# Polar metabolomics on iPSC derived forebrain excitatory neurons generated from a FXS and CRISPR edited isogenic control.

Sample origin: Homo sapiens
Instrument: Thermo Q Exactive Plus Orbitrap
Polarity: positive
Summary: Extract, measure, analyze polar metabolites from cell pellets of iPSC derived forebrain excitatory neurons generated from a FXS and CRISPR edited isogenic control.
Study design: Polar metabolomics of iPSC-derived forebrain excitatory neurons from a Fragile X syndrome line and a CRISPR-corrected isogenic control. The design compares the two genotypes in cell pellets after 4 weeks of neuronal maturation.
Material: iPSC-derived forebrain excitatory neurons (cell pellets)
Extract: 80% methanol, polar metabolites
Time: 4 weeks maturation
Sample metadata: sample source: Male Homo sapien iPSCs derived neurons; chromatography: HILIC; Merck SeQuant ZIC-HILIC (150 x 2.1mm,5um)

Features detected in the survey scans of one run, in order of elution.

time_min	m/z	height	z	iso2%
6.10	89.080	1.6e5	-	-
6.10	118.082	1.2e5	-	-
6.10	125.082	1.2e5	-	-
6.10	186.076	1.1e5	-	-
6.10	261.121	7.4e4	-	-
6.10	193.095	6.1e4	-	-
6.10	229.097	5.1e4	-	-
6.10	234.149	4.4e4	-	-
6.10	210.196	3.4e4	-	-
6.12	216.066	1.3e5	-	-
6.12	168.150	1.2e5	-	-
6.12	119.086	8.3e4	-	-
6.12	121.040	7.8e4	-	-
6.12	150.103	7.3e4	-	-
6.12	123.092	5.7e4	-	-
6.12	148.043	4.6e4	-	-
6.15	440.094	3.8e5	1	-
6.15	157.076	2.2e5	-	-
6.15	109.076	2.1e5	-	-
6.15	173.071	8.8e4	-	-
6.15	133.076	7.8e4	-	-
6.15	192.024	7.6e4	-	-
6.15	114.055	7.6e4	-	-
6.15	100.051	6.5e4	-	-
6.15	148.116	6.3e4	-	-
6.15	155.093	5.1e4	-	-
6.15	651.181	5.0e4	-	-
6.15	99.075	4.1e4	-	-
6.15	161.071	4.0e4	-	-
6.15	484.058	3.7e4	-	-
6.15	159.149	3.6e4	-	-
6.17	462.076	1.7e5	-	-
6.17	158.154	1.5e5	-	-
6.17	140.054	1.2e5	-	-
6.17	118.082	1.2e5	-	-
6.17	149.082	1.1e5	-	-
6.17	89.071	6.4e4	-	-
6.17	150.066	5.1e4	-	-
6.17	279.093	4.9e4	-	-
6.17	289.054	4.8e4	-	-
6.17	108.069	4.7e4	-	-
6.17	177.113	4.0e4	-	-
6.17	518.072	3.9e4	-	-
6.17	159.100	3.6e4	-	-
6.17	104.037	3.3e4	-	-
6.17	162.103	3.2e4	-	-
6.20	107.061	4.6e5	-	-
6.20	89.108	1.0e5	-	-
6.20	423.183	5.2e4	-	-
6.20	167.082	5.0e4	-	-
6.20	113.083	5.0e4	-	-
6.20	284.197	4.9e4	-	-
6.20	191.081	4.8e4	-	-
6.20	165.077	4.8e4	-	-
6.20	185.092	4.0e4	-	-
6.20	71.074	3.9e4	-	-
6.20	149.096	3.2e4	-	-
6.22	125.071	4.0e5	-	-
6.22	112.051	3.9e5	-	-
6.22	113.071	3.3e5	-	-
6.22	169.076	3.1e5	-	-
6.22	183.092	2.0e5	-	-
6.22	126.066	1.8e5	-	-
6.22	207.101	1.6e5	-	-
6.22	138.055	1.5e5	-	-
6.22	139.087	1.3e5	-	-
6.22	145.076	8.3e4	-	-
6.22	244.092	7.3e4	-	-
6.22	103.087	7.2e4	-	-
6.22	185.071	6.8e4	-	-
6.22	155.081	6.4e4	-	-
6.22	215.081	6.0e4	-	-
6.22	176.092	5.9e4	-	-
6.22	153.077	5.4e4	-	-
6.22	477.163	5.2e4	-	-
6.22	183.113	5.1e4	-	-
6.22	96.056	4.6e4	-	-
6.22	180.113	4.2e4	-	-
6.22	118.123	4.1e4	-	-
6.22	171.092	3.4e4	-	-
6.22	102.067	2.9e4	-	-
6.22	232.154	2.8e4	-	-
6.24	266.074	1.6e5	-	-
6.24	118.083	1.2e5	-	-
6.24	405.199	1.2e5	-	-
6.24	222.112	9.2e4	-	-
6.24	244.059	7.3e4	-	-
6.24	112.076	5.0e4	-	-
6.24	353.207	4.6e4	-	-
6.24	84.056	4.3e4	-	-
6.24	416.373	4.2e4	-	-
6.24	119.049	3.7e4	-	-
6.24	309.052	3.4e4	-	-
6.24	163.075	3.4e4	-	-
6.27	157.061	3.4e5	-	-
6.27	175.087	9.1e4	-	-
6.27	122.081	8.3e4	-	-
6.27	169.097	6.8e4	-	-
6.27	137.059	5.9e4	-	-
6.27	178.098	4.4e4	-	-
6.29	137.065	1.9e5	-	-
6.29	228.086	1.7e5	-	-
6.29	160.060	1.1e5	-	-
6.29	144.928	9.0e4	-	-
6.29	150.128	5.9e4	-	-
6.29	192.102	4.6e4	-	-
6.29	144.113	4.3e4	-	-
6.29	169.108	4.0e4	-	-
6.29	150.091	4.0e4	-	-
6.29	169.142	3.9e4	-	-
6.29	141.077	3.8e4	-	-
6.32	181.097	4.8e4	-	-
6.32	136.950	4.4e4	-	-
6.32	105.070	4.2e4	-	-
6.32	172.170	4.2e4	-	-
6.32	269.211	3.3e4	-	-
6.34	231.098	3.5e5	-	-
6.34	162.112	3.2e5	-	-
6.34	234.185	6.9e4	-	-
6.34	186.944	6.8e4	-	-
6.34	157.988	6.7e4	-	-
6.34	137.984	5.6e4	-	-
6.34	72.045	4.8e4	-	-
6.34	393.297	4.5e4	-	-
6.34	162.929	4.3e4	-	-
6.34	105.066	4.1e4	-	-
6.34	96.958	3.7e4	-	-
6.34	274.910	3.6e4	-	-
6.34	252.159	2.9e4	-	-
6.34	120.973	2.9e4	-	-
6.37	282.120	2.5e5	1	-
6.37	193.118	1.5e5	-	-
6.37	212.033	8.0e4	-	-
6.37	135.092	7.8e4	-	-
6.37	122.007	6.1e4	-	-
6.37	172.112	5.7e4	-	-
6.37	206.117	4.1e4	-	-
6.37	168.946	4.1e4	-	-
6.37	236.149	3.5e4	-	-
6.37	196.133	3.4e4	-	-
6.39	187.108	1.4e5	-	-
6.39	202.922	6.9e4	-	-
6.39	234.918	5.6e4	-	-
6.39	156.102	3.7e4	-	-
6.39	296.051	3.6e4	-	-
6.39	209.128	3.6e4	-	-
6.41	156.991	1.8e5	-	-
6.41	166.098	1.0e5	-	-
6.41	166.975	5.4e4	-	-
6.41	316.188	3.2e4	-	-
6.44	81.045	4.5e5	-	-
6.44	147.076	1.4e5	-	-
6.44	149.071	4.9e4	-	-
6.44	149.060	3.3e4	-	-
6.46	239.139	4.2e5	-	-
6.46	152.057	2.2e5	-	-
6.46	174.039	1.8e5	-	-
6.46	129.066	1.2e5	-	-
6.46	221.074	7.2e4	-	-
6.46	213.066	5.6e4	-	-
6.46	163.133	4.7e4	-	-
6.46	152.107	4.1e4	-	-
6.46	220.925	4.1e4	-	-
6.46	120.056	4.0e4	-	-
6.46	140.107	3.2e4	-	-
6.49	220.040	1.5e5	-	-
6.49	237.052	7.0e4	-	-
6.49	268.104	5.4e4	-	-
6.49	319.109	5.0e4	-	-
6.49	148.116	4.0e4	-	-
6.49	184.108	3.7e4	-	-
6.49	236.128	3.2e4	-	-
6.51	118.082	3.7e5	-	-
6.51	115.123	3.6e5	-	-
6.51	277.199	1.8e5	-	-
6.51	178.107	1.7e5	-	-
6.51	102.128	1.6e5	-	-
6.51	145.097	1.4e5	-	-
6.51	212.103	1.4e5	-	-
6.51	202.043	1.2e5	-	-
6.51	134.081	1.0e5	-	-
6.51	148.087	9.4e4	-	-
6.51	167.118	6.3e4	-	-
6.51	142.098	5.2e4	-	-
6.51	259.190	5.1e4	-	-
6.51	175.144	4.6e4	-	-
6.51	203.139	4.2e4	-	-
6.51	108.064	4.0e4	-	-
6.51	144.138	3.6e4	-	-
6.54	129.102	3.6e5	-	-
6.54	148.097	2.0e5	-	-
6.54	150.077	1.5e5	-	-
6.54	734.568	1.3e5	1	-
6.54	189.123	1.1e5	-	-
6.54	174.128	1.1e5	-	-
6.54	121.076	1.0e5	-	-
6.54	212.128	1.0e5	-	-
6.54	164.082	9.0e4	-	-
6.54	143.118	7.4e4	-	-
6.54	118.073	7.2e4	-	-
6.54	160.097	7.2e4	-	-
6.54	151.087	7.1e4	-	-
6.54	72.074	5.8e4	-	-
6.54	190.144	5.7e4	-	-
6.54	239.149	4.7e4	-	-
6.54	142.134	4.6e4	-	-
6.54	166.134	4.4e4	-	-
6.54	133.101	4.3e4	-	-
6.54	222.149	3.9e4	-	-
6.54	299.163	3.4e4	-	-
6.54	122.060	3.3e4	-	-
6.56	118.098	1.4e5	-	-
6.56	212.106	1.4e5	-	-
6.56	212.085	1.3e5	-	-
6.56	164.930	9.6e4	-	-
6.56	373.138	9.6e4	-	-
6.56	244.079	8.2e4	-	-
6.56	418.177	7.8e4	-	-
6.56	240.142	6.7e4	-	-
6.56	124.041	6.7e4	-	-
6.56	434.154	6.2e4	-	-
6.56	154.134	5.7e4	-	-
6.56	212.139	5.2e4	-	-
6.56	183.160	3.9e4	-	-
6.56	175.119	3.9e4	-	-
6.58	238.086	2.1e5	-	-
6.58	118.093	1.6e5	-	-
6.58	336.120	1.5e5	-	-
6.58	301.111	1.2e5	-	-
6.58	320.143	1.1e5	-	-
6.58	222.108	1.0e5	-	-
6.58	212.087	9.7e4	-	-
6.58	278.123	6.3e4	-	-
6.58	488.394	6.1e4	-	-
6.58	288.203	6.0e4	-	-
6.58	272.185	5.7e4	-	-
6.58	140.071	4.5e4	-	-
6.58	99.075	4.0e4	-	-
6.58	107.049	3.8e4	-	-
6.58	160.133	3.8e4	-	-
6.58	300.195	2.8e4	-	-
6.61	314.139	2.4e5	-	-
6.61	73.078	2.1e5	-	-
6.61	291.085	1.5e5	-	-
6.61	96.081	1.4e5	-	-
6.61	313.067	1.0e5	-	-
6.61	232.118	7.1e4	-	-
6.61	94.066	6.2e4	-	-
6.61	228.123	6.2e4	-	-
6.61	166.123	5.1e4	-	-
6.61	238.144	4.6e4	-	-
6.61	256.097	4.2e4	-	-
6.61	178.118	4.1e4	-	-
6.63	159.113	4.6e5	-	-
6.63	222.116	3.2e5	1	-
6.63	182.085	3.0e5	-	-
6.63	356.218	1.9e5	-	-
6.63	298.161	1.4e5	-	-
6.63	374.213	1.3e5	-	-
6.63	198.112	1.3e5	-	-
6.63	217.118	1.2e5	-	-
6.63	262.091	1.2e5	-	-
6.63	760.584	1.1e5	-	-
6.63	154.053	1.1e5	-	-
6.63	285.147	9.9e4	-	-
6.63	261.144	9.1e4	-	-
6.63	313.176	8.5e4	-	-
6.63	154.086	8.1e4	-	-
6.63	221.186	7.4e4	-	-
6.63	193.108	6.5e4	-	-
6.63	150.091	6.4e4	-	-
6.63	250.093	5.5e4	-	-
6.63	293.080	5.4e4	-	-
6.63	194.129	5.1e4	-	-
6.63	358.106	5.1e4	-	-
6.63	351.143	4.8e4	-	-
6.63	191.093	4.8e4	-	-
6.66	201.160	1.1e5	-	-
6.66	277.191	9.6e4	-	-
6.66	500.296	9.3e4	-	-
6.66	161.096	9.2e4	-	-
6.66	155.154	9.1e4	-	-
6.66	117.066	8.2e4	-	-
6.66	172.133	8.0e4	-	-
6.66	256.059	7.8e4	-	-
6.66	205.082	7.1e4	-	-
6.66	284.207	6.2e4	-	-
6.66	165.113	4.6e4	-	-
6.66	240.170	4.6e4	-	-
6.66	183.113	4.3e4	-	-
6.68	166.072	1.5e5	-	-
6.68	188.092	1.4e5	-	-
6.68	213.160	1.1e5	-	-
6.68	308.134	1.0e5	-	-
6.68	237.196	9.7e4	-	-
6.70	214.099	1.6e5	-	-
6.70	365.207	1.2e5	-	-
6.70	271.129	1.2e5	-	-
6.70	299.095	9.2e4	-	-
6.73	200.184	1.3e5	-	-
6.73	312.123	9.1e4	-	-
6.80	306.081	2.0e5	-	-
6.80	182.092	1.9e5	-	-
6.80	88.022	1.5e5	-	-
6.80	319.128	1.4e5	-	-
6.85	390.148	4.4e5	-	-
6.85	294.130	2.1e5	-	-
6.85	257.147	1.6e5	-	-
6.85	118.071	1.1e5	-	-
6.87	297.079	4.3e5	-	-
6.87	269.080	2.9e5	-	-
6.87	79.042	2.8e5	-	-
6.87	406.126	2.1e5	-	-
6.87	194.048	1.7e5	-	-
6.87	115.465	1.3e5	-	-
6.90	235.080	4.1e5	-	-
6.90	309.035	2.7e5	-	-
6.90	371.122	2.1e5	-	-
6.90	155.557	2.0e5	-	-
6.90	499.207	1.8e5	-	-
6.90	311.031	1.6e5	-	-
6.90	203.223	1.3e5	-	-
6.92	80.050	4.2e5	-	-
6.92	253.116	1.9e5	-	-
6.92	116.681	1.2e5	-	-
6.92	231.134	1.1e5	-	-
6.94	98.060	3.5e5	-	-
6.94	327.158	3.4e5	-	-
6.94	179.064	1.7e5	-	-
6.94	105.045	1.0e5	-	-
6.97	226.045	2.7e5	-	-
6.97	236.072	2.0e5	-	-
6.97	241.154	1.8e5	-	-
6.97	370.163	1.7e5	-	-
6.99	365.105	1.8e5	-	-
6.99	142.086	1.6e5	-	-
6.99	391.150	1.6e5	-	-
6.99	182.092	8.1e4	-	-
7.01	445.165	4.2e5	-	-
7.04	123.044	4.2e5	-	-
7.04	119.049	2.5e5	-	-
7.04	262.077	1.7e5	-	-
7.04	141.066	1.1e5	-	-
7.04	363.090	1.0e5	-	-
7.04	277.082	9.1e4	-	-
7.06	130.086	2.9e5	-	-
7.06	125.107	1.6e5	-	-
7.06	137.079	1.4e5	-	-
7.06	109.076	1.2e5	-	-
7.06	150.077	9.0e4	-	-
7.06	166.097	7.3e4	-	-
7.09	143.082	2.0e5	-	-
7.09	198.080	1.5e5	-	-
7.09	147.076	1.2e5	-	-
7.09	118.081	1.2e5	-	-
7.09	137.082	1.1e5	-	-
7.09	200.027	9.1e4	-	-
7.09	146.154	7.5e4	-	-
7.09	250.093	5.6e4	-	-
7.11	126.066	1.1e5	-	-
7.11	172.097	7.7e4	-	-
7.11	148.087	6.9e4	-	-
7.11	114.128	6.1e4	-	-
7.11	170.129	6.1e4	-	-
7.11	150.091	5.6e4	-	-
7.11	135.092	5.4e4	-	-
7.11	245.149	4.4e4	-	-
7.11	235.036	4.1e4	-	-
7.11	219.098	4.0e4	-	-
7.13	225.131	3.1e5	-	-
7.13	201.087	1.5e5	-	-
7.13	255.101	9.2e4	-	-
7.13	229.154	5.6e4	-	-
7.13	194.113	3.7e4	-	-
7.13	227.103	3.6e4	-	-
7.13	164.070	3.1e4	-	-
7.16	136.087	1.1e5	-	-
7.16	222.112	1.1e5	-	-
7.16	163.098	8.8e4	-	-
7.16	405.199	8.4e4	-	-
7.16	132.121	7.4e4	-	-
7.16	416.373	5.4e4	-	-
7.16	175.098	4.9e4	-	-
7.18	138.066	1.0e5	-	-
7.18	333.168	9.2e4	-	-
7.18	152.082	9.0e4	-	-
7.18	150.103	4.8e4	-	-
7.18	181.097	4.5e4	-	-
7.18	166.975	4.5e4	-	-
7.18	296.052	4.4e4	-	-
7.18	177.113	3.7e4	-	-
7.18	220.169	2.6e4	-	-
7.21	89.108	9.6e4	-	-
7.21	179.154	7.1e4	-	-
7.21	123.092	5.0e4	-	-
7.21	156.981	5.0e4	-	-
7.21	156.102	4.7e4	-	-
7.21	197.129	4.2e4	-	-
7.23	102.128	2.9e5	-	-
7.23	146.125	6.7e4	-	-
